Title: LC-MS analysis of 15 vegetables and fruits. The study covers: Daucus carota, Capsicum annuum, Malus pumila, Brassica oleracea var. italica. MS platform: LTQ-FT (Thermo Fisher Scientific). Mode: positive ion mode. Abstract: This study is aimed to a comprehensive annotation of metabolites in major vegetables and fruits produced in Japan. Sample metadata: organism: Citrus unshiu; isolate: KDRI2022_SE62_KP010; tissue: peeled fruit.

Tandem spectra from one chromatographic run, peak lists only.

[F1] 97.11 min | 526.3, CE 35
510.3 262
509.4 999
508.4 483
507.5 416
499.5 292
490.6 505
484.8 379
481.6 256
473.2 231
469.3 310
466.2 321
435.7 227
430.3 257
420.6 210
417.1 227
336.0 223
324.5 279
313.1 203
311.2 394
280.1 362
269.1 250
192.9 460

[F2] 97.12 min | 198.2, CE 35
180.1 269
163.0 100
156.1 148
135.0 112
128.1 210
125.0 162
121.0 560
113.9 246
111.0 252
108.9 101
107.0 464
99.9 239
96.9 799
95.0 410
93.0 441
85.9 276
82.9 999
80.9 434
78.9 153
71.8 156
68.9 404
66.9 143

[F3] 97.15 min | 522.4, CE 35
504.5 999
184.0 316

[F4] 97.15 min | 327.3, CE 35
310.1 999
292.4 42
282.2 53
250.2 58
249.1 41
228.2 33
214.1 56
130.0 32

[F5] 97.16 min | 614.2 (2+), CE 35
597.4 999
596.4 456
595.5 447
579.2 102
573.2 204
572.3 551
555.6 95
533.4 117
532.4 117
507.6 121
491.3 100
437.3 95
429.5 112
417.9 101
415.3 275
410.3 95
333.6 118
315.3 99
309.2 126
306.7 140
269.3 117
249.1 116

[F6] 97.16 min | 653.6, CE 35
635.6 999
619.4 31
618.3 73
617.7 34
599.4 39
579.3 41
565.5 32
523.5 30
406.8 33
403.6 67
401.3 84
389.3 69
387.2 63
383.4 179
243.2 31
219.1 33
215.0 32
201.1 37

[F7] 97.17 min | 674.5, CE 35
656.6 999
655.7 885
639.2 137
638.4 180
628.4 289
620.8 108
615.7 306
614.6 148
613.6 107
607.4 117
600.5 207
582.1 117
557.7 131
529.8 115
519.5 168
449.4 146
403.5 190
367.1 130
357.2 148
342.2 106
325.2 166
265.3 173

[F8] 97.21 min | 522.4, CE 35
504.4 999
184.0 352

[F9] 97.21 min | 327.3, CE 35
310.2 999
292.2 47
282.4 33
250.3 42
228.1 38
214.1 40
128.9 35

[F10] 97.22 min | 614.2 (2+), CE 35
597.3 999
596.4 276
595.4 238
586.4 83
578.5 89
573.1 197
572.2 406
570.1 77
567.8 84
553.4 109
532.8 111
520.4 68
509.3 102
493.3 73
429.1 69
415.3 246
411.4 69
382.3 81
371.5 69
309.0 93
307.4 90
306.5 88

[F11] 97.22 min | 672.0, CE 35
654.3 74
653.4 999
644.6 65
635.7 44
632.7 34
626.4 65
625.5 57
613.4 74
611.7 60
597.2 34
583.3 86
581.3 57
523.4 37
509.3 35
501.4 33
484.4 47
439.5 38
435.1 35
419.3 37
411.4 44
369.3 77
265.3 159

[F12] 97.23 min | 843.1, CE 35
824.9 802
785.2 418
782.9 999
772.8 734
739.7 378
729.9 766
724.9 830
665.4 496
653.7 465
651.1 561
632.4 401
627.5 400
549.5 393
534.3 905
530.4 679
503.3 386
497.5 719
465.2 388
389.4 401
385.2 368
361.4 824
269.2 412

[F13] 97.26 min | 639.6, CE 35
622.2 77
621.5 663
611.5 240
593.3 129
585.6 42
579.3 95
565.4 51
549.5 41
417.4 42
411.5 42
407.0 550
405.2 47
391.3 47
389.2 999
387.2 329
371.3 206
369.4 280
333.2 43
331.3 61
261.1 46
219.1 98
205.1 51

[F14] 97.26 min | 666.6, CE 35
650.4 229
649.4 999
626.3 185
621.3 115
607.7 205
605.5 118
597.4 113
593.4 149
521.4 150
496.1 161
477.4 107
461.4 205
453.3 119
439.6 220
423.1 132
417.3 221
415.4 121
377.4 111
337.1 118
303.1 123
295.4 139
253.3 134

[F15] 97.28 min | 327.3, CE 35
310.3 999
309.6 88
292.3 59
282.3 63
250.3 76
249.2 38
228.1 64
214.2 47
156.0 34

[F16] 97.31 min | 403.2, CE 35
385.3 54
384.3 31
361.0 131
328.9 999
272.9 163
268.9 50
152.9 58

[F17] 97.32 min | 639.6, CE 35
622.4 54
621.4 837
611.5 259
563.2 85
551.4 60
549.4 47
539.5 58
451.4 51
449.3 90
433.4 46
406.9 591
393.4 111
389.3 999
387.2 449
373.3 54
371.2 138
369.3 170
331.3 55
307.1 50
249.3 52
204.9 68
187.0 52

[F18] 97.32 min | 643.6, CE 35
626.6 112
625.4 369
611.5 74
607.5 100
599.1 115
597.5 87
594.5 61
466.4 66
455.3 100
430.2 59
390.9 62
374.2 49
371.2 60
336.6 199
335.4 999
333.3 50
318.3 69
309.9 96
305.4 59
303.1 84
268.0 55
265.1 68

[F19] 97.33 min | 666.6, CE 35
650.4 268
649.5 999
635.5 149
633.3 131
632.0 118
631.3 275
630.1 104
621.2 233
607.3 315
551.5 101
519.6 219
493.3 131
483.6 101
469.6 120
465.5 102
399.2 147
389.1 99
349.2 128
339.5 113
337.4 95
311.3 225
269.5 86

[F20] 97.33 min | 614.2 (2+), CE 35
604.9 52
597.3 999
596.4 293
591.6 54
579.2 166
573.3 292
572.3 348
570.0 55
568.3 49
565.5 58
557.4 57
555.0 60
554.2 68
547.3 115
514.3 58
487.6 68
438.5 56
425.3 65
415.3 378
379.4 68
307.5 143
265.2 77

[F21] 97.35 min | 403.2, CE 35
385.4 33
361.0 139
328.9 999
272.9 151
268.9 71
216.9 50
212.7 42
152.9 44
151.0 44

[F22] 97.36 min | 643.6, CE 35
643.4 123
625.4 780
607.8 414
601.8 136
599.6 278
597.0 236
555.5 125
541.4 129
539.3 125
532.2 126
505.5 176
495.4 230
475.4 180
433.3 168
415.2 217
393.3 186
385.4 198
336.5 468
335.3 999
327.4 136
301.2 183
271.1 196

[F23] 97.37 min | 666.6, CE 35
649.5 999
648.6 189
635.4 112
621.4 125
609.6 130
593.1 86
579.4 88
551.6 153
547.6 144
529.4 105
519.9 229
499.3 153
493.6 119
439.3 190
435.4 247
409.3 104
389.3 89
373.2 82
307.2 125
291.3 94
281.3 210
279.2 109

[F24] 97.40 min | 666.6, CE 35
649.6 201
648.6 999
646.4 110
635.7 110
631.3 95
630.5 182
608.6 109
606.4 189
585.1 123
567.3 98
551.0 128
536.3 100
525.7 190
521.5 97
520.6 105
420.3 93
366.9 102
355.2 92
311.3 101
306.4 90
297.2 115
287.0 96

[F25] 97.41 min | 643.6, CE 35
625.7 798
624.7 230
611.2 77
607.5 187
566.4 115
560.4 185
555.5 95
551.4 92
527.4 73
513.0 71
442.3 77
429.3 115
399.3 97
389.3 128
372.0 115
367.1 82
359.5 91
337.5 91
336.5 301
335.4 999
308.4 141
283.2 95

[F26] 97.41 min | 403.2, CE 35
389.0 40
387.1 77
386.3 123
362.1 91
361.2 40
355.2 57
329.9 999
328.9 239
274.0 62
272.9 41
269.8 58
268.7 39
214.0 36
152.9 55

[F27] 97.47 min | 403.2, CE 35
386.5 96
385.8 42
362.0 212
355.2 37
330.0 999
328.9 371
274.0 96
272.8 98
152.8 48

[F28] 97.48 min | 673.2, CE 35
665.9 159
655.4 897
654.5 999
636.7 210
623.5 151
619.7 116
615.8 172
607.4 131
599.5 144
587.4 152
585.6 328
573.5 124
567.4 104
511.5 124
495.3 107
487.4 108
472.7 116
459.6 132
418.0 162
356.1 121
304.9 96
239.2 140

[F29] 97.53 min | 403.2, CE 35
389.2 44
387.1 69
386.1 179
369.2 32
362.0 166
359.8 35
358.7 32
337.1 53
330.0 999
328.9 298
274.0 105
273.3 52
272.6 70
270.0 82
232.3 30
214.0 32
154.0 43
152.9 35
135.0 33

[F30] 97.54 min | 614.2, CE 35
597.4 530
596.8 999
595.6 589
579.3 97
578.4 203
573.3 110
572.2 598
570.5 122
567.5 131
556.3 147
555.4 112
553.0 191
525.5 181
441.2 85
425.1 92
421.1 88
415.3 300
368.0 85
367.2 92
333.7 90
325.3 89
292.9 140

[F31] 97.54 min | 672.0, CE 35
654.3 141
653.4 999
636.6 98
635.2 77
631.3 89
625.7 112
619.7 98
597.0 94
586.4 171
583.3 203
548.5 78
525.5 88
514.5 89
513.4 139
509.2 75
483.2 76
469.3 102
419.1 108
417.4 153
392.3 79
311.4 82
265.2 152

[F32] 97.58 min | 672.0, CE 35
654.4 293
653.5 999
637.3 218
635.9 127
635.0 89
625.6 129
622.3 92
613.4 75
611.5 80
586.3 78
567.3 75
539.2 124
457.4 150
419.3 229
417.4 349
389.4 106
363.2 91
335.3 89
279.1 109
265.2 101
237.2 74
221.0 90

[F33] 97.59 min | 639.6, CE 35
622.6 713
621.7 719
612.6 283
611.5 358
604.4 114
525.1 116
429.7 120
408.1 188
406.8 827
390.3 999
389.3 709
388.6 476
387.2 352
372.3 150
371.4 243
370.6 105
369.2 266
333.4 249
283.3 107
249.3 117
204.9 157
187.1 110

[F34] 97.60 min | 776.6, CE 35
759.4 999
758.7 270
757.6 53
740.8 110
716.9 67
655.3 34
632.8 36
629.4 67
611.5 36
591.2 64
573.3 48
529.2 50
519.4 38
503.8 43
503.0 119
417.1 38
349.5 36
341.0 50
309.2 86
307.3 49
301.0 45
257.1 41

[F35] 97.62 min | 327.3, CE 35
310.2 999
292.3 42
282.3 87
250.2 66
228.2 56
214.1 41

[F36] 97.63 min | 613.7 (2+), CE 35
600.3 91
597.4 990
596.4 523
595.6 355
582.9 133
582.0 82
577.7 129
573.3 167
572.3 999
570.5 101
553.5 113
540.4 152
525.2 84
441.3 223
415.3 329
410.4 126
407.2 187
402.9 121
363.2 135
307.5 121
305.3 115
267.3 89

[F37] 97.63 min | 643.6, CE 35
627.0 630
626.4 999
609.2 171
608.6 143
602.4 95
599.5 102
598.5 141
577.3 169
555.5 95
530.9 140
523.1 145
484.9 99
459.3 368
415.3 116
388.2 151
371.2 120
365.3 110
336.6 454
335.4 491
306.9 132
293.2 103
237.2 112

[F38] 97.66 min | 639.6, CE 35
622.4 53
621.4 721
611.7 171
589.7 38
569.6 41
563.3 56
516.7 37
509.3 36
493.0 40
449.3 55
427.7 47
425.4 43
406.9 626
389.3 999
387.2 337
383.2 42
371.2 160
369.2 136
311.3 38
283.4 41
233.2 50
219.0 63

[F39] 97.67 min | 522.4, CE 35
504.4 999
184.1 433

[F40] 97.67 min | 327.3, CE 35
310.2 999
309.4 151
292.3 39
282.3 46
250.1 64
249.3 31
228.1 52
227.1 33
214.0 58
155.2 32
129.0 39
111.0 30

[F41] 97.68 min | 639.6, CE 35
623.6 359
622.5 999
621.7 436
612.5 320
605.2 254
590.9 163
569.6 162
408.2 170
407.2 411
406.5 312
390.3 587
389.3 570
387.3 345
372.4 134
371.3 437
370.3 134
369.3 138
359.2 112
333.4 258
282.1 191
249.9 107
249.3 120

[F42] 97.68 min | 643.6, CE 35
643.9 158
627.2 480
626.2 999
612.4 170
611.4 140
609.1 211
598.0 288
593.0 130
580.9 172
571.5 143
541.8 219
513.8 130
503.6 159
478.8 143
459.4 379
370.9 280
337.4 307
336.5 191
335.3 613
309.2 290
308.2 187
269.2 183

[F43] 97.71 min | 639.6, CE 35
621.6 680
621.0 145
611.4 298
581.5 61
449.3 46
430.1 71
406.9 562
389.3 999
387.3 318
373.3 50
371.3 186
369.3 155
361.2 43
359.5 49
347.3 55
331.1 52
329.3 69
311.3 98
261.1 52
221.2 72
219.0 42
205.0 62

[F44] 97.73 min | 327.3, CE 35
310.2 999
309.5 105
292.3 56
282.3 50
250.3 62
228.1 60
227.0 32
214.1 35

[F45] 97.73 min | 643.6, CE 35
627.5 252
626.5 999
616.4 214
610.3 226
608.8 209
599.4 132
586.3 407
559.4 124
554.5 135
514.3 122
459.4 618
419.3 126
414.4 256
412.4 196
371.0 167
337.3 220
336.4 472
335.3 260
324.3 142
322.2 147
265.2 173
225.1 153

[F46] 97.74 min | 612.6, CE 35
595.1 999
594.2 606
581.2 196
577.5 196
576.5 201
569.6 105
568.8 148
563.5 135
559.4 112
549.5 138
524.3 105
519.5 114
503.3 149
455.1 102
448.2 130
414.5 104
365.4 109
361.2 129
355.1 164
331.6 139
305.2 509
267.1 106

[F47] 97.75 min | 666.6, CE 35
649.5 999
635.0 91
633.5 116
632.4 75
631.5 67
621.2 252
607.5 95
605.6 69
596.2 68
582.3 96
568.1 126
567.5 122
549.5 112
535.4 86
465.3 83
439.3 137
421.5 72
406.8 66
385.3 69
379.5 77
311.3 388
205.0 80

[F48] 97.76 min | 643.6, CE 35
625.5 756
607.5 84
585.6 296
569.8 165
557.5 101
555.4 101
537.4 118
529.5 88
513.6 88
511.2 144
469.1 97
435.3 121
434.1 91
405.1 196
399.4 115
337.6 156
336.5 195
335.4 999
325.0 118
307.4 111
275.4 127
267.2 95

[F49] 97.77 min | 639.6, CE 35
621.4 939
620.6 70
611.5 222
565.2 46
563.2 78
511.5 44
481.4 42
429.6 48
406.8 486
389.2 999
387.2 242
371.3 350
369.2 153
333.3 73
311.4 55
303.2 42
253.0 46
249.2 57
233.1 36
204.9 95
201.0 35
189.1 51

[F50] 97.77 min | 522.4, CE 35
504.4 999
298.4 30
184.1 298

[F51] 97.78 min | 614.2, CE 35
597.2 999
596.3 321
595.5 352
577.5 66
573.5 121
572.2 411
567.6 84
557.1 83
553.7 66
512.3 105
509.1 73
505.0 68
472.0 74
415.3 201
351.2 72
335.9 80
335.1 72
307.5 200
305.4 91
267.2 87
229.2 85
191.1 70

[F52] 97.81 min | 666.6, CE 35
651.3 114
649.5 381
648.4 999
634.9 109
631.3 269
630.2 223
626.9 118
621.1 139
613.6 295
599.5 151
592.3 226
575.6 141
554.7 140
534.5 99
527.5 98
479.0 112
470.6 113
415.2 181
391.2 100
349.3 105
336.3 190
311.3 139

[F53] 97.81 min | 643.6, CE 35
643.5 185
626.6 151
625.4 999
607.2 113
585.7 195
583.5 103
557.3 74
489.2 98
458.8 145
439.0 119
437.3 99
435.4 89
433.4 94
388.6 80
382.8 74
365.4 105
355.3 85
336.5 251
335.5 948
331.3 71
309.4 75
209.0 102

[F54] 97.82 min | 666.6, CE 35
649.4 999
635.6 129
632.2 68
621.5 95
609.7 93
608.4 73
607.5 94
593.1 134
531.3 77
517.2 122
491.5 77
467.3 89
433.4 87
417.6 80
407.2 91
399.1 89
387.2 86
385.2 70
348.9 84
311.3 109
309.4 82
253.3 86

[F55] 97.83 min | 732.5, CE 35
715.3 999
713.4 77
679.1 34
627.3 46
547.3 93
521.1 39
353.1 55
309.0 41
301.2 49
221.0 48

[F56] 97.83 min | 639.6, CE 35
623.3 92
622.6 999
621.6 728
612.5 409
611.6 280
605.3 193
591.4 107
573.5 111
408.1 358
406.7 437
390.3 708
389.3 565
388.4 299
387.3 338
372.4 178
371.5 193
370.2 153
369.0 154
354.0 82
335.4 84
333.4 204
204.9 154

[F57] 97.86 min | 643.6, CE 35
643.7 75
625.8 224
625.1 384
607.6 241
597.1 114
585.7 141
567.1 76
565.1 95
522.5 81
513.2 112
511.1 92
453.8 77
451.1 111
410.2 75
399.3 76
367.3 118
336.4 303
335.5 999
333.5 94
281.1 75
277.1 74
266.2 100

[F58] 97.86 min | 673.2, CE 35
655.4 396
654.5 999
637.1 228
627.1 105
622.5 166
619.4 115
613.5 225
599.0 105
587.5 146
558.2 117
540.2 179
539.5 151
499.2 104
492.7 141
463.8 241
459.5 119
429.4 122
427.4 142
369.3 116
365.6 107
337.2 122
279.2 159

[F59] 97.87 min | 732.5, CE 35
715.3 999
714.5 124
713.5 137
696.1 40
671.2 81
547.3 99
397.2 36
353.3 49
309.1 70
301.0 113
257.1 32
221.0 31

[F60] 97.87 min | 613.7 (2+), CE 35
597.4 999
596.4 799
595.4 491
583.0 111
578.6 116
577.6 256
573.5 176
572.3 676
567.5 111
565.2 157
555.4 111
553.2 129
551.5 111
519.5 153
510.4 126
431.4 123
413.3 115
343.4 115
325.2 170
311.2 121
271.3 134
223.0 127
